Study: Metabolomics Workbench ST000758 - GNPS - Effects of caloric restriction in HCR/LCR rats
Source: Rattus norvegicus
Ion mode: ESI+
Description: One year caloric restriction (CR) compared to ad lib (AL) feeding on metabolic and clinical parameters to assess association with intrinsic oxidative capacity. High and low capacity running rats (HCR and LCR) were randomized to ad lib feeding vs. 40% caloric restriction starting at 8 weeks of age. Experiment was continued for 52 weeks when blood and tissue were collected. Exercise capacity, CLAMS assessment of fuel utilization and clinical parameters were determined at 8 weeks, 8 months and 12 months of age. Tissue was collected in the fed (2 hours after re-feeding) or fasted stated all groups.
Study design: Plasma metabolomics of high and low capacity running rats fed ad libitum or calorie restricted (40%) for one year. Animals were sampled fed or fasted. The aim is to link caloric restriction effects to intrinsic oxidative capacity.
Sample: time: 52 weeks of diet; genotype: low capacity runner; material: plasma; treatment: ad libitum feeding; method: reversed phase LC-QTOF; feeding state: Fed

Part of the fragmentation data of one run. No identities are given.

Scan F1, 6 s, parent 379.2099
n peak_mz Height
1 149.021 0.12
2 154.932 0.05
3 172.943 0.16
4 196.942 0.07
5 214.953 1.00
6 232.965 0.22
7 256.965 0.22
8 256.998 0.09
9 258.956 0.25
10 274.975 0.11
11 275.011 0.11
12 276.957 0.05
13 276.977 0.04
14 319.001 0.06

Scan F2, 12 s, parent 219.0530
n peak_mz Height
1 54.985 0.03
2 56.964 0.03
3 71.949 0.03
4 98.970 1.00
5 116.979 0.06
6 158.987 0.22
7 159.023 0.17
8 176.996 0.06
9 177.033 0.06
10 203.132 0.02

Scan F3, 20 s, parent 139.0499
n peak_mz Height
1 66.032 0.16
2 68.048 0.04
3 93.040 0.57
4 95.055 0.14
5 97.035 0.03
6 121.033 1.00

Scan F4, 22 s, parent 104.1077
n peak_mz Height
1 58.065 1.00
2 59.072 0.07
3 60.080 1.00

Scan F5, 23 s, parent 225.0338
n peak_mz Height
1 82.946 0.23
2 96.925 0.08
3 104.951 0.08
4 104.993 1.00
5 105.044 0.03
6 112.895 0.33
7 116.993 0.08
8 135.004 0.11
9 150.971 0.03
10 164.945 0.07
11 164.971 0.06
12 165.011 0.19
13 207.151 0.07
14 225.037 0.31

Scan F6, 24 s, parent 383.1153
n peak_mz Height
1 120.966 0.12
2 136.940 1.00
3 202.969 0.41
4 218.943 0.61
5 262.990 0.02
6 284.972 0.48
7 300.945 0.68

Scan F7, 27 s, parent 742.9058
n peak_mz Height
1 136.941 0.19
2 218.942 0.19
3 284.970 0.10
4 300.945 0.45
5 316.920 0.33
6 382.944 0.16
7 398.921 0.26
8 464.946 0.40
9 480.925 0.39
10 562.927 0.55
11 578.899 0.42
12 644.772 0.11
13 644.927 0.24
14 742.903 1.00

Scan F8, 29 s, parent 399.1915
n peak_mz Height
1 136.940 0.24
2 172.905 0.01
3 202.969 0.02
4 218.942 0.15
5 219.021 0.01
6 234.917 0.05
7 299.153 0.01
8 300.948 0.16
9 316.921 0.12
10 317.057 0.01
11 317.112 0.02
12 381.192 0.01
13 399.192 1.00

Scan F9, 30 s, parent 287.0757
n peak_mz Height
1 78.958 0.13
2 109.104 0.13
3 122.924 0.17
4 144.931 0.12
5 153.100 0.22
6 157.061 0.28
7 201.088 0.30
8 204.966 0.48
9 208.138 0.15
10 227.138 0.28
11 242.962 0.39
12 255.109 0.29
13 269.183 0.17
14 287.072 1.00

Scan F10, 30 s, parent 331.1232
n peak_mz Height
1 104.993 0.96
2 125.096 0.03
3 156.110 0.03
4 166.952 0.06
5 171.098 0.03
6 172.104 0.04
7 196.141 0.03
8 260.212 0.03
9 271.103 1.00
10 278.221 0.14
11 289.122 0.03
12 296.229 0.19
13 313.182 0.04
14 331.124 0.65

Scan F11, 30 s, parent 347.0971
n peak_mz Height
1 120.966 1.00
2 123.083 0.02
3 183.122 0.02
4 287.076 0.98
5 293.190 0.02
6 311.198 0.04
7 329.209 0.03
8 347.097 0.40

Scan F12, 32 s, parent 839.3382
n peak_mz Height
1 425.136 0.51
2 453.167 1.00
3 839.338 0.12

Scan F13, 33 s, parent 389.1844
n peak_mz Height
1 105.071 1.00
2 106.074 0.80
3 107.077 0.25
4 122.066 0.14
5 129.054 0.18
6 155.074 0.13
7 220.965 0.18
8 269.139 0.09
9 307.134 0.42
10 307.175 0.08
11 339.195 0.08
12 353.239 0.11
13 354.215 0.08
14 371.188 0.17

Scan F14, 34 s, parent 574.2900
n peak_mz Height
1 86.100 0.01
2 104.109 0.02
3 133.084 0.01
4 184.071 0.01
5 391.222 0.01
6 415.211 0.01
7 437.191 0.01
8 459.283 0.01
9 514.177 0.11
10 515.219 0.19
11 556.307 0.03
12 557.317 0.02
13 557.393 0.04
14 574.289 1.00

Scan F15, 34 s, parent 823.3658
n peak_mz Height
1 409.162 0.24
2 437.193 1.00
3 453.165 0.03
4 823.365 0.25

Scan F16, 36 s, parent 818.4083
n peak_mz Height
1 119.086 0.11
2 135.080 0.03
3 281.138 0.05
4 387.180 0.24
5 404.205 0.13
6 415.210 1.00
7 432.237 0.50
8 818.406 0.22

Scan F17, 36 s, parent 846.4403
n peak_mz Height
1 119.086 0.13
2 135.081 0.04
3 281.138 0.10
4 295.117 0.03
5 397.200 0.03
6 415.210 1.00
7 432.236 0.42
8 846.437 0.16

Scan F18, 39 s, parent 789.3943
n peak_mz Height
1 375.216 0.06
2 437.192 0.22
3 453.166 1.00
4 454.177 0.02
5 455.166 0.03
6 789.389 0.15

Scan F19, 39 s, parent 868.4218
n peak_mz Height
1 453.165 1.00
2 454.170 0.95

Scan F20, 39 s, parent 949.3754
n peak_mz Height
1 453.168 1.00
2 453.210 0.03
3 454.168 0.32
4 454.215 0.05
5 475.151 0.02
6 534.307 0.04
7 535.112 0.02
8 535.163 0.25
9 867.369 0.09
10 867.405 0.04
11 889.362 0.13
12 949.382 0.10

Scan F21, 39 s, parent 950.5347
n peak_mz Height
1 184.073 0.04
2 453.162 0.17
3 454.171 0.23
4 500.306 0.03
5 518.321 0.95
6 535.184 0.05
7 536.166 0.13
8 536.332 1.00
9 606.311 0.03
10 868.369 0.02
11 868.399 0.03
12 890.347 0.05
13 950.537 0.12

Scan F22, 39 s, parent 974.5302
n peak_mz Height
1 184.072 0.04
2 542.320 0.97
3 560.329 1.00
4 974.535 0.17

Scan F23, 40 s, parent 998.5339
n peak_mz Height
1 184.074 0.03
2 566.321 0.63
3 582.311 0.03
4 583.315 0.05
5 584.330 1.00
6 998.540 0.13

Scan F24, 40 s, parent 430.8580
n peak_mz Height
1 79.051 0.06
2 88.116 0.02
3 119.084 0.30
4 133.066 0.51
5 135.080 0.10
6 279.128 0.16
7 297.131 1.00
8 371.140 0.42
9 395.290 0.24
10 413.198 0.29
11 413.291 0.19
12 414.181 0.10
13 415.209 0.15

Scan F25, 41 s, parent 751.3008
n peak_mz Height
1 337.104 0.08
2 415.210 0.08
3 416.215 0.08
4 432.235 0.04
5 433.237 0.07
6 435.796 0.02
7 437.192 1.00
8 453.167 0.14
9 454.172 0.17
10 455.167 0.35

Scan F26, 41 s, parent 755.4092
n peak_mz Height
1 341.210 0.05
2 416.216 0.04
3 417.216 0.03
4 418.218 0.02
5 437.192 1.00
6 453.165 0.10
7 455.158 0.02
8 755.404 0.24

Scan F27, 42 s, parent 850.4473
n peak_mz Height
1 119.085 0.20
2 415.209 0.41
3 416.212 0.73
4 417.216 1.00
5 418.219 0.69
6 419.220 0.39
7 432.234 0.23
8 433.237 0.39
9 434.242 0.52
10 435.245 0.39
11 436.248 0.21
12 437.191 0.20
13 438.199 0.15
14 850.449 0.67

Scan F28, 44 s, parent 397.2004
n peak_mz Height
1 117.075 0.03
2 119.085 0.80
3 133.067 0.06
4 187.113 0.03
5 195.118 0.02
6 199.112 0.05
7 263.132 0.05
8 277.112 0.03
9 319.176 0.06
10 337.151 0.02
11 337.196 0.02
12 380.216 0.06
13 380.306 0.07
14 397.196 1.00

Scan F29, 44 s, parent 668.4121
n peak_mz Height
1 119.083 0.07
2 194.154 0.19
3 194.165 0.07
4 236.199 0.12
5 254.182 0.05
6 254.210 1.00
7 415.217 0.19
8 432.237 0.08
9 438.190 0.07
10 453.166 0.05
11 453.184 0.03
12 608.228 0.08
13 650.400 0.26
14 668.412 0.60

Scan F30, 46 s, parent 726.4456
n peak_mz Height
1 119.086 0.13
2 135.080 0.04
3 277.213 0.04
4 281.137 0.07
5 295.225 0.13
6 415.208 1.00
7 432.237 0.37
8 437.188 0.04
9 726.455 0.11

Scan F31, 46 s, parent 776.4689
n peak_mz Height
1 119.085 0.09
2 135.080 0.03
3 281.139 0.05
4 327.235 0.03
5 362.267 0.04
6 415.211 1.00
7 432.237 0.28
8 453.167 0.06
9 454.166 0.08
10 455.168 0.13
11 456.167 0.12
12 776.470 0.07

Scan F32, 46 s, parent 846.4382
n peak_mz Height
1 119.086 0.10
2 135.080 0.03
3 281.138 0.07
4 415.210 1.00
5 432.237 0.28
6 846.440 0.11

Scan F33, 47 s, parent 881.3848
n peak_mz Height
1 415.210 0.03
2 453.167 0.28
3 467.183 1.00
4 881.388 0.17

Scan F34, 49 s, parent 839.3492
n peak_mz Height
1 425.144 0.52
2 453.164 1.00
3 455.167 0.04
4 779.387 0.04
5 839.348 0.22

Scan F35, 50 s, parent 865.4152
n peak_mz Height
1 415.193 0.03
2 437.174 0.03
3 437.196 0.15
4 451.146 0.30
5 451.206 1.00
6 453.164 0.62
7 487.099 0.04
8 489.103 0.04
9 543.173 0.09
10 544.177 0.02
11 545.178 0.12
12 805.405 0.03
13 865.416 0.16

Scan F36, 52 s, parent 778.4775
n peak_mz Height
1 119.085 0.10
2 274.273 0.17
3 281.137 0.09
4 329.248 0.09
5 364.293 0.05
6 415.211 1.00
7 416.213 0.09
8 417.215 0.05
9 432.236 0.29
10 437.191 0.05
11 438.192 0.04
12 454.178 0.04
13 455.171 0.04
14 718.383 0.09

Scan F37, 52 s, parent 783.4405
n peak_mz Height
1 369.199 0.04
2 369.239 0.17
3 397.200 0.03
4 398.205 0.03
5 415.215 0.08
6 416.211 0.03
7 437.192 1.00
8 438.193 0.05
9 439.206 0.05
10 453.165 0.08
11 723.397 0.02
12 783.437 0.22

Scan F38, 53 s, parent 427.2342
n peak_mz Height
1 59.064 0.22
2 90.064 0.01
3 119.081 0.02
4 284.175 0.04
5 349.196 0.07
6 349.213 0.01
7 365.208 0.07
8 367.211 0.06
9 389.203 0.01
10 409.206 0.03
11 409.288 0.03
12 410.258 0.02
13 410.317 0.24
14 427.234 1.00

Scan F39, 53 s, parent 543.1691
n peak_mz Height
1 184.071 0.10
2 185.073 0.03
3 413.056 0.02
4 437.188 0.02
5 456.282 0.01
6 469.121 0.03
7 470.117 0.14
8 487.101 0.62
9 525.188 0.01
10 526.180 0.17
11 543.164 1.00

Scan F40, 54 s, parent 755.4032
n peak_mz Height
1 119.085 0.02
2 341.206 0.16
3 369.183 0.03
4 387.206 0.02
5 415.211 0.11
6 416.211 0.11
7 417.211 0.03
8 432.233 0.02
9 433.239 0.03
10 435.165 0.10
11 437.191 1.00
12 453.163 0.02
13 755.410 0.25

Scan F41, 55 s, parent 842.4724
n peak_mz Height
1 303.231 0.10
2 393.087 0.10
3 397.194 0.03
4 437.190 0.06
5 438.196 0.11
6 449.148 1.00
7 451.162 0.02
8 466.174 0.02
9 474.279 0.04
10 505.211 0.11
11 522.234 0.44
12 543.167 0.03
13 807.445 0.03

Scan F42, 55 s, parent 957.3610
n peak_mz Height
1 453.166 1.00
2 487.101 0.05
3 543.167 0.16
4 957.364 0.26

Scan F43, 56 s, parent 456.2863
n peak_mz Height
1 59.063 0.18
2 88.113 0.30
3 119.081 0.07
4 156.139 0.15
5 163.073 0.04
6 173.100 0.03
7 261.108 0.02
8 343.153 0.05
9 354.198 0.03
10 396.218 0.04
11 403.313 0.06
12 421.338 0.06
13 439.337 0.03
14 456.283 1.00

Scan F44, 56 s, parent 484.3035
n peak_mz Height
1 88.113 0.43
2 100.114 0.05
3 133.085 0.01
4 189.024 0.02
5 234.174 0.01
6 251.124 0.01
7 283.169 0.02
8 346.210 0.02
9 424.253 0.02
10 431.392 0.01
11 467.148 0.01
12 467.351 0.05
13 467.370 0.06
14 484.304 1.00

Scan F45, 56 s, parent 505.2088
n peak_mz Height
1 337.021 0.37
2 341.185 0.05
3 383.179 0.02
4 393.085 1.00
5 425.373 0.03
6 449.148 0.61
7 449.177 0.03
8 487.286 0.03

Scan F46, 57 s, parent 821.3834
n peak_mz Height
1 405.160 0.04
2 407.181 0.81
3 423.153 0.12
4 437.192 1.00
5 438.192 0.03
6 449.151 0.04
7 450.151 0.06
8 453.165 0.44
9 479.238 0.12
10 523.239 0.02
11 761.163 0.02
12 761.408 0.02
13 821.378 0.39

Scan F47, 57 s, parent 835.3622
n peak_mz Height
1 407.177 0.03
2 420.179 0.02
3 421.205 0.61
4 423.162 0.05
5 435.155 0.03
6 437.148 0.06
7 437.192 1.00
8 438.206 0.04
9 449.152 0.02
10 450.153 0.03
11 453.167 0.14
12 481.214 0.03
13 522.243 0.03
14 775.406 0.03

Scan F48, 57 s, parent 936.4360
n peak_mz Height
1 119.085 0.10
2 135.083 0.03
3 281.136 0.08
4 295.114 0.03
5 393.087 0.05
6 397.212 0.05
7 415.211 1.00
8 432.239 0.38
9 449.148 0.65
10 466.183 0.02
11 505.209 0.06
12 522.238 0.26
13 919.400 0.07
14 936.440 0.61

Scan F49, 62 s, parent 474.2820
n peak_mz Height
1 59.064 0.09
2 111.044 0.09
3 119.086 1.00
4 133.064 0.10
5 135.080 0.15
6 161.132 0.29
7 177.128 0.08
8 261.112 0.55
9 263.128 0.56
10 305.175 0.10
11 397.199 0.12
12 439.248 0.94
13 457.257 0.65
14 474.278 0.90

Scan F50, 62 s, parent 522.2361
n peak_mz Height
1 260.992 0.05
2 337.024 0.11
3 393.086 0.41
4 449.148 1.00
5 505.217 0.12
6 522.237 0.14

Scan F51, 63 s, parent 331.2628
n peak_mz Height
1 91.056 0.74
2 92.058 0.36
3 105.071 0.05
4 145.101 0.06
5 149.023 0.85
6 150.026 0.64
7 205.084 0.18
8 206.089 0.36
9 240.073 0.10
10 295.240 0.06
11 313.252 0.13
12 314.144 1.00
13 314.182 0.04
14 331.262 0.81

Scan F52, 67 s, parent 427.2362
n peak_mz Height
1 59.063 0.31
2 88.114 0.02
3 119.078 0.03
4 149.018 0.01
5 189.115 0.01
6 279.027 0.01
7 307.017 0.02
8 322.964 0.01
9 323.021 0.02
10 329.109 0.02
11 341.047 0.01
12 367.181 0.01
13 409.301 0.02
14 427.234 1.00

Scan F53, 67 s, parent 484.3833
n peak_mz Height
1 88.113 0.14
2 89.062 0.06
3 133.085 0.10
4 184.074 0.07
5 185.075 0.04
6 185.192 0.03
7 229.215 0.03
8 239.153 0.04
9 273.253 0.03
10 327.198 0.24
11 431.078 0.03
12 449.346 0.06
13 467.354 0.51
14 484.379 1.00

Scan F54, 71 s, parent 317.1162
n peak_mz Height
1 98.978 0.07
2 119.085 0.07
3 154.932 0.07
4 196.955 0.07
5 197.047 0.06
6 214.953 0.05
7 236.254 0.08
8 246.231 0.08
9 256.963 0.48
10 264.241 0.10
11 274.978 0.14
12 282.247 0.30
13 300.263 0.09
14 317.116 1.00

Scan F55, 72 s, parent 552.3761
n peak_mz Height
1 104.108 0.04
2 184.073 0.17
3 274.273 0.09
4 476.311 0.09
5 494.322 1.00

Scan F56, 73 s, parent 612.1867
n peak_mz Height
1 223.051 0.07
2 271.207 0.03
3 279.113 0.09
4 335.173 0.09
5 483.036 0.04
6 539.096 0.20
7 582.292 0.03
8 595.156 1.00
9 612.182 0.42

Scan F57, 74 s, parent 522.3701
n peak_mz Height
1 86.098 0.03
2 104.108 0.06
3 105.111 0.02
4 125.000 0.04
5 184.073 1.00
6 185.077 0.41
7 186.078 0.29
8 337.028 0.02
9 393.086 0.07
10 445.265 0.02
11 449.146 0.11
12 504.334 0.21

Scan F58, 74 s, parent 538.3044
n peak_mz Height
1 104.107 0.09
2 184.071 0.10
3 240.101 0.03
4 343.197 0.11
5 395.096 0.05
6 429.178 0.05
7 476.316 0.05
8 479.186 0.07
9 494.328 0.02
10 521.221 0.04
11 521.255 0.03
12 526.319 0.03
13 526.352 0.03
14 538.305 1.00

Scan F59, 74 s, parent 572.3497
n peak_mz Height
1 86.094 0.01
2 104.108 0.01
3 105.111 0.03
4 125.004 0.01
5 184.073 0.23
6 185.078 0.03
7 186.077 0.06
8 187.075 0.01
9 203.008 0.02
10 309.188 0.01
11 542.315 0.06
12 554.326 0.03
13 555.418 0.03
14 572.347 1.00

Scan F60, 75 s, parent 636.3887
n peak_mz Height
1 104.109 0.03
2 184.072 0.31
3 520.353 0.05
4 532.262 0.13
5 563.310 0.04
6 575.304 0.04
7 576.269 0.04
8 593.375 0.04
9 593.404 0.08
10 600.264 0.07
11 618.362 0.04
12 619.283 0.04
13 619.362 0.05
14 636.386 1.00

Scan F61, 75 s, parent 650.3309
n peak_mz Height
1 104.107 0.05
2 184.072 0.03
3 239.016 0.01
4 266.059 0.01
5 351.213 0.04
6 485.205 0.02
7 531.219 0.02
8 534.279 0.10
9 543.339 0.02
10 570.497 0.02
11 590.308 0.15
12 650.327 1.00

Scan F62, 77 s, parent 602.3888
n peak_mz Height
1 104.108 0.05
2 184.073 0.13
3 526.333 0.05
4 544.337 1.00
5 602.387 0.09

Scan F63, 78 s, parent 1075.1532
n peak_mz Height
1 483.241 0.01
2 520.335 0.02
3 544.340 0.01
4 558.350 0.01
5 1039.681 0.01
6 1040.712 0.01
7 1062.651 0.01
8 1063.663 0.02
9 1063.686 0.01
10 1064.676 0.01
11 1071.654 0.01
12 1071.699 0.01
13 1075.154 1.00

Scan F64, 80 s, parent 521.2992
n peak_mz Height
1 86.097 0.05
2 104.108 0.26
3 105.110 0.07
4 124.999 0.07
5 184.073 1.00
6 185.076 0.35
7 258.109 0.03
8 338.275 0.05
9 444.256 0.03
10 503.330 0.58
11 519.672 0.06

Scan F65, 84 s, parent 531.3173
n peak_mz Height
1 104.109 0.10
2 184.073 0.12
3 337.272 0.05
4 363.194 0.04
5 383.219 0.03
6 483.247 0.15
7 486.284 0.05
8 496.337 0.06
9 502.331 0.26
10 504.278 0.04
11 518.320 0.05
12 520.337 0.52
13 522.318 0.04
14 531.321 1.00

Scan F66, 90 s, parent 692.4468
n peak_mz Height
1 184.073 0.19
2 459.239 0.02
3 515.316 0.02
4 518.321 0.11
5 529.160 0.05
6 534.293 0.03
7 546.347 0.04
8 572.262 0.03
9 589.193 0.02
10 632.256 0.16
11 649.444 0.06
12 674.400 0.04
13 690.279 0.01
14 692.437 1.00

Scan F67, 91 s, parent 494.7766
n peak_mz Height
1 104.107 0.15
2 125.001 0.02
3 166.058 0.16
4 184.072 1.00
5 311.256 0.10
6 313.277 0.02
7 476.309 0.15

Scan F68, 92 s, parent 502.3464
n peak_mz Height
1 104.108 0.02
2 133.083 0.01
3 165.091 0.01
4 247.208 0.01
5 291.229 0.02
6 313.273 0.06
7 319.275 0.01
8 319.289 0.01
9 359.207 0.05
10 399.246 0.02
11 443.272 0.23
12 485.295 0.01
13 485.345 0.14
14 502.348 1.00

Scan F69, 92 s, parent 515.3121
n peak_mz Height
1 104.107 0.08
2 162.946 0.02
3 184.073 0.02
4 240.099 0.04
5 313.272 0.06
6 419.184 0.01
7 419.259 0.02
8 431.183 0.03
9 475.224 0.02
10 478.259 0.03
11 478.329 0.12
12 485.776 0.05
13 496.335 0.01
14 515.311 1.00

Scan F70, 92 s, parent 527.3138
n peak_mz Height
1 86.101 0.03
2 104.107 0.12
3 184.075 0.23
4 184.095 0.04
5 299.116 0.05
6 312.114 0.10
7 473.210 0.04
8 478.325 0.16
9 494.314 0.06
10 497.775 0.06
11 502.307 0.05
12 510.320 0.36
13 510.344 0.09
14 527.313 1.00

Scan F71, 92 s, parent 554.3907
n peak_mz Height
1 104.108 0.03
2 184.073 0.16
3 478.328 0.06
4 496.338 1.00
5 554.389 0.10

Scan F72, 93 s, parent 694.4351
n peak_mz Height
1 184.073 0.35
2 185.079 0.02
3 534.303 0.06
4 632.265 0.04
5 634.254 0.02
6 634.276 0.03
7 636.387 0.02
8 649.440 0.03
9 658.404 0.21
10 658.439 0.02
11 659.419 0.03
12 676.401 0.09
13 676.445 0.05
14 694.427 1.00

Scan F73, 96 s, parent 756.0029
n peak_mz Height
1 104.108 0.25
2 184.073 0.24
3 386.062 0.06
4 459.246 0.27
5 460.248 0.19
6 478.327 0.25
7 479.326 0.15
8 496.337 0.96
9 497.341 0.68
10 498.341 0.16
11 507.823 0.09
12 518.320 1.00
13 519.323 0.73
14 520.328 0.16

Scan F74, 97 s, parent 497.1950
n peak_mz Height
1 86.098 0.08
2 104.108 0.35
3 105.111 0.15
4 125.000 0.13
5 166.063 0.04
6 184.073 1.00
7 185.076 0.56
8 258.108 0.06
9 259.113 0.03
10 313.272 0.05
11 314.276 0.16
12 420.257 0.07
13 478.326 0.04
14 479.330 0.90

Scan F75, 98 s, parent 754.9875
n peak_mz Height
1 104.107 0.09
2 184.072 0.10
3 386.053 0.03
4 459.247 0.21
5 478.326 0.12
6 496.337 0.77
7 497.341 0.04
8 507.323 0.04
9 518.319 0.84
10 519.325 0.02
11 598.273 0.02
12 754.988 1.00

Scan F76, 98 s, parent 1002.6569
n peak_mz Height
1 104.108 0.01
2 478.329 0.02
3 496.336 0.08
4 497.328 0.01
5 507.357 0.01
6 510.349 0.02
7 518.298 0.01
8 518.323 0.04
9 754.980 0.01
10 910.550 0.01
11 954.564 0.01
12 991.666 0.25
13 992.670 0.02
14 1002.655 1.00

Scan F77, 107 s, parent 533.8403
n peak_mz Height
1 104.107 0.11
2 195.057 0.04
3 328.291 0.05
4 445.269 0.06
5 474.262 0.08
6 488.291 0.13
7 489.297 0.07
8 504.344 0.31
9 505.346 0.10
10 522.350 0.06
11 524.838 0.04
12 524.859 0.04
13 531.630 0.04
14 533.838 1.00

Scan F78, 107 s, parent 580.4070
n peak_mz Height
1 104.107 0.02
2 184.072 0.13
3 504.345 0.07
4 522.352 1.00
5 580.403 0.10

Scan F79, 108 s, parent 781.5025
n peak_mz Height
1 104.109 0.06
2 184.077 0.08
3 478.335 0.04
4 485.248 0.03
5 496.336 0.06
6 497.350 0.03
7 518.315 0.08
8 522.355 0.30
9 523.354 0.12
10 541.344 0.04
11 544.335 0.21
12 545.337 0.11
13 721.403 0.09
14 781.498 1.00

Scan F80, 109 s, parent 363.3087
n peak_mz Height
1 59.062 0.06
2 89.060 0.08
3 133.088 0.06
4 141.002 0.06
5 195.122 0.50
6 251.038 0.08
7 263.101 0.08
8 265.050 0.08
9 267.068 0.06
10 303.218 1.00
11 304.223 0.06
12 321.225 0.39
13 327.226 0.13
14 345.198 0.17

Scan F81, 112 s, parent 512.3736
n peak_mz Height
1 86.096 0.03
2 104.106 0.07
3 105.112 0.04
4 125.001 0.06
5 133.087 0.03
6 184.073 1.00
7 185.076 0.46
8 186.077 0.34
9 327.200 0.11
10 328.285 0.03
11 329.300 0.02
12 480.344 0.03
13 494.353 0.27
14 495.377 0.03

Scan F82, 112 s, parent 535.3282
n peak_mz Height
1 104.108 0.05
2 307.113 0.02
3 339.290 0.02
4 445.234 0.04
5 457.200 0.02
6 475.207 0.03
7 476.221 0.04
8 476.262 0.02
9 477.191 0.02
10 492.345 0.03
11 504.346 0.07
12 505.790 0.06
13 518.260 0.12
14 535.325 1.00

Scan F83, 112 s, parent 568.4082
n peak_mz Height
1 104.106 0.02
2 184.073 0.24
3 492.341 0.03
4 510.353 1.00
5 568.405 0.12

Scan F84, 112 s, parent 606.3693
n peak_mz Height
1 86.097 0.01
2 104.108 0.01
3 184.073 0.45
4 319.191 0.01
5 326.216 0.04
6 480.350 0.01
7 526.430 0.03
8 530.338 0.01
9 530.362 0.02
10 548.368 0.39
11 588.439 0.09
12 604.441 0.02
13 606.373 1.00

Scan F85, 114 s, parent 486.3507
n peak_mz Height
1 86.096 0.02
2 88.112 0.02
3 104.109 0.04
4 131.006 0.01
5 149.018 0.04
6 184.075 0.01
7 303.225 0.02
8 383.256 0.07
9 426.200 0.02
10 427.275 0.50
11 433.320 0.03
12 468.353 0.05
13 486.352 1.00

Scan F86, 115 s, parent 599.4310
n peak_mz Height
1 184.071 0.02
2 219.172 0.02
3 319.194 1.00
4 337.204 0.25
5 512.356 0.02
6 526.288 0.04
7 599.431 0.75

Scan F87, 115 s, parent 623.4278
n peak_mz Height
1 184.073 0.52
2 185.076 0.11
3 319.192 0.02
4 343.193 1.00
5 361.199 0.04
6 497.337 0.03
7 510.357 0.04
8 522.353 0.19
9 536.321 0.02
10 605.401 0.02

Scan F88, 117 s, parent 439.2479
n peak_mz Height
1 319.193 1.00
2 320.195 0.02
3 337.202 0.25
4 379.215 0.18
5 439.246 0.08

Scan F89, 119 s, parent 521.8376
n peak_mz Height
1 86.099 0.06
2 104.107 0.26
3 124.999 0.05
4 184.073 1.00
5 339.292 0.07
6 473.258 0.09
7 476.290 0.05
8 492.341 0.20
9 493.341 0.05
10 504.253 0.05
11 504.342 0.41
12 510.348 0.19
13 511.357 0.08
14 521.841 0.88

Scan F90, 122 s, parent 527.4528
n peak_mz Height
1 89.060 0.18
2 90.063 0.03
3 133.085 0.35
4 134.089 0.10
5 177.111 0.15
6 178.114 0.05
7 221.138 0.04
8 239.144 0.04
9 283.173 0.04
10 327.199 0.93
11 328.203 1.00
12 454.122 0.04
13 510.186 0.07
14 510.405 0.41

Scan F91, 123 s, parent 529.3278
n peak_mz Height
1 104.107 0.09
2 162.945 0.01
3 327.289 0.03
4 328.210 0.02
5 329.201 0.04
6 330.211 0.03
7 433.273 0.02
8 445.195 0.02
9 470.282 0.03
10 489.218 0.01
11 492.267 0.01
12 492.346 0.10
13 499.790 0.03
14 529.326 1.00
